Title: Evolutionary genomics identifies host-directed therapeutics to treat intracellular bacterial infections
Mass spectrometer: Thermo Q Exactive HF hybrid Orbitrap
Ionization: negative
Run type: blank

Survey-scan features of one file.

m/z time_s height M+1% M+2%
423.2757 37 9.2e4 - -
301.2173 37 8.4e4 - -
421.2689 37 2.9e5 23 -
248.9732 37 1.4e5 - -
407.2530 37 1.1e5 - -
397.2237 37 1.0e5 - -
424.2433 37 1.0e5 - -
269.2489 37 7.5e4 - -
246.9811 37 7.3e4 - -
301.7880 37 1.1e5 - -
287.2229 37 8.5e4 - -
453.2591 37 2.3e5 - -
385.2599 37 1.1e5 - -
255.2253 37 7.3e4 - -
241.1808 38 1.8e5 - -
441.3226 38 8.5e4 - -
461.2759 38 7.6e4 - -
498.0647 38 7.2e4 - -
301.7937 38 9.8e4 - -
234.9756 38 7.9e4 - -
289.0871 38 7.8e4 - -
705.5683 38 7.3e4 - -
501.1352 38 7.3e4 - -
665.5371 38 8.3e4 - -
369.2646 38 7.9e4 - -
637.5054 38 9.6e4 - -
239.0596 39 1.3e5 - -
341.2334 39 2.0e5 - -
223.0280 39 1.7e5 - -
311.2230 39 1.2e5 - -
355.2857 39 9.0e4 - -
481.2962 40 7.0e4 - -
681.5684 40 6.9e4 - -
299.2227 40 1.2e5 - -
309.1532 40 1.1e5 - -
255.1966 41 1.6e5 - -
333.1354 41 1.4e5 - -
313.2386 41 1.4e5 - -
398.2912 41 1.0e5 - -
323.1065 41 7.4e4 - -
347.1510 41 3.0e5 19 -
425.2913 41 1.0e5 - -
625.5057 41 8.7e4 - -
355.2493 41 8.4e4 - -
359.1842 41 8.2e4 - -
367.3581 41 8.0e4 - -
401.3032 41 1.0e5 - -
387.2871 41 8.8e4 - -
429.1540 42 1.3e5 - -
382.1307 42 1.6e5 - -
257.2123 42 1.5e5 - -
365.1405 42 1.3e5 - -
703.5533 42 7.9e4 - -
399.0069 42 1.3e5 - -
438.2945 42 7.5e4 - -
379.1562 42 2.6e5 - -
461.1595 43 8.5e4 - -
448.9966 43 7.8e4 - -
329.2336 43 1.6e5 - -
562.9576 43 7.5e4 - -
421.1557 47 9.3e4 - -
431.1842 47 6.8e4 - -
448.1746 47 1.1e5 - -
445.2002 47 8.6e4 - -
323.1688 48 8.5e4 - -
315.2541 48 8.8e4 - -
271.2280 49 3.0e5 20 -
308.2678 49 7.6e4 - -
279.1637 50 1.2e5 - -
301.7888 50 7.6e4 - -
301.7919 50 8.6e4 - -
380.1596 50 8.6e4 - -
475.1751 50 1.9e5 32 -
369.1273 50 1.3e5 - -
270.2158 50 6.9e4 - -
394.1517 50 6.9e4 - -
325.2385 50 8.6e4 - -
543.1625 50 6.8e4 - -
645.3278 50 9.9e4 - -
387.0263 50 7.0e4 - -
461.1596 51 1.5e5 - -
305.0820 51 6.8e4 - -
703.5532 51 7.3e4 - -
441.3226 55 6.8e4 - -
313.0786 57 7.5e4 - -
421.2269 58 2.3e5 - -
383.2805 58 1.5e5 28 -
232.9751 59 1.3e5 - -
536.4441 59 1.3e5 35 -
411.1652 59 9.8e4 - -
652.5255 59 6.9e4 - -
475.1750 60 1.2e5 - -
489.1910 60 1.8e5 28 -
378.1568 60 1.5e5 - -
393.1721 60 2.9e5 30 -
375.1818 60 1.2e5 - -
301.7923 60 1.0e5 - -
383.1433 60 1.4e5 - -
441.2530 64 2.7e5 27 -
485.2810 65 1.5e5 - -
371.2805 66 9.5e4 - -
526.2583 66 9.0e4 - -
483.3554 71 1.4e5 29 -
502.2583 73 9.6e4 - -
407.1876 73 1.7e5 - -
503.2067 74 1.1e5 - -
299.2592 74 2.4e5 23 -
424.1778 74 2.0e5 27 -
500.2790 74 2.5e5 29 -
397.1588 74 8.1e4 - -
489.1909 74 7.8e4 - -
298.2470 75 7.5e4 - -
667.5527 75 7.0e4 - -
338.2090 76 1.1e5 - -
478.2578 77 8.9e4 - -
301.7948 77 7.0e4 - -
448.9971 78 9.0e4 - -
301.7886 78 9.4e4 - -
664.0667 79 1.2e5 - -
552.2742 82 2.4e5 33 -
313.2387 84 9.4e4 - -
418.2143 85 7.9e4 - -
610.2771 86 9.8e4 34 -
417.2108 86 2.7e5 - -
724.9748 87 9.4e4 - -
335.1900 88 1.5e5 - -
353.2159 91 7.9e4 - -
425.2585 92 1.9e5 24 -
469.2844 97 1.1e5 20 -
573.3914 98 2.5e5 39 -
299.2018 99 1.6e5 - -
502.2948 99 7.3e4 38 -
406.2272 102 7.0e4 - -
311.2019 102 1.6e5 23 -
478.2943 102 9.1e4 33 -
299.0062 103 1.0e5 - -
283.1102 104 9.1e4 - -
301.7885 105 7.4e4 - -
554.2894 105 8.5e4 44 -
703.5525 105 7.2e4 - -
299.2591 106 1.9e5 - -
625.3544 106 8.3e4 - -
751.4131 107 1.5e5 53 -
339.2903 107 1.1e5 - -
524.2989 107 1.0e5 - -
344.1353 107 9.6e4 - -
298.1300 107 9.0e4 - -
723.3818 107 7.7e4 - -
641.3788 107 1.8e5 - -
301.7883 107 1.7e5 - -
369.2411 107 1.1e5 - -
569.3848 107 9.8e4 - -
529.4631 107 9.4e4 - -
262.0209 107 8.4e4 - -
352.2129 107 8.2e4 - -
637.5051 107 6.9e4 - -
1115.7996 107 1.3e5 - -
236.1051 107 1.1e5 - -
671.3901 107 1.0e5 - -
645.3651 107 9.9e4 - -
737.3976 108 2.0e5 28 -
672.3867 108 1.1e5 - -
745.3971 108 8.9e4 - -
244.0645 108 8.7e4 - -
367.3581 108 1.1e5 - -
353.2002 108 7.7e4 - -
288.2923 108 7.6e4 - -
425.2913 108 8.6e4 - -
395.2656 109 9.8e4 - -
413.3273 109 9.0e4 - -
393.3741 109 7.6e4 - -
570.3164 109 9.7e4 - -
649.3452 109 1.4e5 42 -
635.3293 109 1.1e5 - -
373.2596 109 8.7e4 - -
393.2846 109 8.1e4 - -
553.3260 110 2.0e5 - -
636.5215 110 8.0e4 - -
289.0871 110 7.4e4 - -
608.3583 114 1.1e5 - -
531.2930 114 9.8e4 - -
594.3423 114 9.9e4 43 -
365.2367 115 7.1e4 - -
784.9951 116 1.8e5 - -
801.9855 116 1.8e5 - -
799.0108 117 1.8e5 - -
301.7910 119 7.5e4 - -
284.9906 122 7.5e4 - -
489.2781 123 1.6e5 30 -
872.0282 123 6.9e4 - -
381.0095 129 9.2e4 - -
341.2697 130 9.0e4 - -
363.2214 132 1.8e5 - -
417.2439 133 7.0e4 - -
299.0062 133 9.3e4 - -
223.0280 136 8.0e4 - -
349.2419 138 6.9e4 - -
241.2172 139 2.8e5 - -
301.7884 140 7.5e4 - -
698.4764 147 9.1e4 - -
635.4810 147 8.4e4 - -
301.2174 147 7.5e4 - -
301.7888 148 7.1e4 - -
434.2583 149 1.6e5 30 -
624.2060 149 9.9e4 - -
411.3482 150 8.1e4 - -
301.7944 152 8.1e4 - -
481.3324 153 7.1e4 - -
433.3331 154 1.9e5 - -
301.7888 159 8.4e4 - -
341.2698 160 1.3e5 - -
662.1525 161 7.5e4 - -
301.7927 165 8.6e4 - -
390.2946 167 7.0e4 - -
308.2677 168 7.0e4 - -
381.3376 168 2.8e5 27 -
301.7955 169 1.1e5 - -
588.5110 170 1.6e5 - -
501.2429 170 1.3e5 - -
338.2397 170 1.0e5 - -
246.9811 170 7.8e4 - -
397.3321 170 7.8e4 - -
495.2258 170 1.2e5 - -
455.3747 170 1.0e5 - -
671.2685 170 9.7e4 - -
331.0002 170 6.9e4 - -
461.2915 170 6.9e4 - -
419.2393 170 2.4e5 - -
405.2236 170 1.5e5 - -
678.2980 170 1.4e5 - -
413.2221 170 1.2e5 - -
351.2207 170 8.9e4 - -
587.5084 170 2.4e5 - -
403.2646 170 1.3e5 - -
323.2205 170 1.2e5 - -
501.1346 170 8.3e4 - -
487.2268 171 1.0e5 - -
561.3038 171 7.6e4 - -
492.3621 171 7.1e4 - -
638.2214 171 1.6e5 - -
301.7875 171 8.1e4 - -
652.5252 171 7.8e4 - -
928.0917 171 1.9e5 - -
925.1160 171 9.0e4 - -
911.1006 171 8.8e4 - -
257.2394 171 2.0e5 - -
251.2017 172 7.0e4 - -
405.3043 172 6.9e4 - -
438.2945 172 6.9e4 - -
558.3296 172 7.9e4 - -
305.0820 172 7.2e4 - -
276.9919 173 6.8e4 - -
655.4231 174 1.3e5 - -
718.4189 174 1.0e5 - -
266.1515 174 9.9e4 - -
340.2030 174 8.4e4 - -
234.9756 175 6.9e4 - -
244.0646 176 7.6e4 - -
484.3060 176 1.8e5 - -
301.7932 177 1.2e5 - -
403.2647 177 1.1e5 - -
422.3511 177 7.9e4 - -
503.1304 177 6.8e4 - -
395.3531 177 1.0e5 - -
677.5371 178 7.6e4 - -
337.2056 178 8.1e4 - -
664.5536 178 7.1e4 - -
267.1968 178 7.1e4 - -
281.1395 179 7.3e4 - -
625.2043 179 1.1e5 - -
593.1616 180 9.4e4 - -
562.2083 180 1.9e5 35 -
404.3098 180 7.5e4 - -
288.2927 180 1.5e5 - -
558.3294 181 8.1e4 - -
369.3013 181 2.1e5 - -
363.2521 181 1.1e5 - -
337.3115 181 9.8e4 - -
299.2592 181 9.2e4 - -
283.2568 182 1.5e5 - -
503.1308 182 9.5e4 - -
255.2409 182 7.9e4 - -
616.5435 182 6.9e4 - -
942.1061 182 1.8e5 - -
353.2003 182 1.2e5 - -
939.1306 182 9.7e4 - -
397.2264 182 8.6e4 - -
340.2029 182 8.8e4 - -
400.3062 182 8.9e4 - -
355.1874 182 7.1e4 - -
408.3350 183 2.2e5 - -
398.3059 183 1.3e5 - -
434.2947 183 7.3e4 - -
228.2048 183 6.8e4 - -
308.2677 183 7.9e4 - -
379.2799 183 1.1e5 - -
667.5526 183 1.0e5 - -
441.3225 183 7.2e4 - -
447.2183 184 7.0e4 - -
373.2598 184 8.0e4 - -
295.2640 184 7.2e4 - -
463.0130 184 7.1e4 - -
223.0281 184 1.7e5 - -
239.0595 184 1.2e5 - -
662.5381 184 9.6e4 - -
676.3938 184 8.1e4 - -
355.2858 185 9.1e4 - -
499.3644 185 1.5e5 - -
611.4895 185 8.0e4 - -
705.5681 185 9.8e4 - -
370.2443 185 9.5e4 - -
451.3799 185 8.5e4 - -
470.2688 185 8.0e4 - -
472.3486 185 7.4e4 - -
393.3744 185 7.1e4 - -
242.1761 186 2.8e5 - -
239.1287 186 7.2e4 - -
331.0003 186 6.8e4 - -
301.7884 186 1.7e5 - -
396.2589 186 7.9e4 - -
715.2331 186 1.0e5 - -
255.2409 186 8.3e4 - -
652.2370 187 3.0e5 29 -
404.2678 187 1.6e5 - -
287.9944 187 1.3e5 - -
407.1875 187 8.7e4 - -
267.1967 187 7.0e4 - -
301.2175 188 7.2e4 - -
440.3105 189 7.3e4 - -
301.7939 189 1.8e5 - -
405.2686 189 9.6e4 - -
397.2265 189 8.1e4 - -
379.2524 189 7.6e4 - -
504.3910 189 1.5e5 - -
626.5094 189 6.9e4 - -
448.3104 190 1.7e5 - -
518.4064 190 1.0e5 - -
299.2591 190 1.1e5 - -
489.3439 190 9.0e4 - -
271.2280 190 1.1e5 - -
308.2677 190 9.0e4 - -
445.2603 191 2.4e5 - -
588.5118 191 1.1e5 - -
411.3481 191 9.5e4 - -
421.2994 191 8.0e4 - -
328.2365 191 7.3e4 - -
512.2865 191 2.1e5 - -
326.1877 191 1.4e5 - -
393.2846 191 2.3e5 - -
634.5064 191 9.9e4 - -
234.9754 191 7.7e4 - -
434.3382 191 7.1e4 - -
636.5216 192 1.2e5 - -
370.2442 192 9.0e4 - -
417.2863 192 7.5e4 - -
691.5522 192 7.2e4 - -
492.3185 192 1.6e5 - -
398.2913 192 1.2e5 - -
425.2912 192 1.0e5 - -
768.2769 192 9.7e4 - -
438.2940 192 7.9e4 - -
517.2995 192 7.1e4 - -
645.4510 192 7.0e4 - -
405.2234 193 7.2e4 - -
667.5526 193 1.3e5 - -
366.9937 193 1.2e5 - -
558.3294 193 1.1e5 - -
465.3237 193 9.4e4 - -
440.3103 193 6.8e4 - -
267.1967 193 8.8e4 - -
448.9969 193 8.7e4 - -
396.2593 193 8.7e4 - -
455.2505 194 1.2e5 - -
289.0872 194 1.1e5 - -
402.2942 194 1.0e5 - -
337.3115 194 9.3e4 - -
394.2867 194 7.7e4 - -
469.2660 194 2.3e5 25 -
312.1720 194 1.3e5 - -
611.4900 194 8.7e4 - -
337.2052 194 8.2e4 - -
461.2917 194 7.6e4 - -
301.2173 194 7.0e4 - -
397.2263 194 6.9e4 - -
301.7905 195 2.5e5 - -
669.4591 195 1.3e5 - -
432.3154 195 1.3e5 - -
671.4673 195 9.7e4 - -
409.2448 195 1.7e5 - -
390.2946 195 9.8e4 - -
526.3024 195 9.6e4 - -
472.2404 195 3.0e5 - -
400.3068 195 8.2e4 - -
498.3082 195 7.9e4 - -
561.3039 196 1.5e5 - -
684.2936 196 1.6e5 - -
967.1638 196 1.3e5 - -
377.2588 196 9.4e4 - -
284.9905 196 8.7e4 - -
283.2570 197 1.5e5 - -
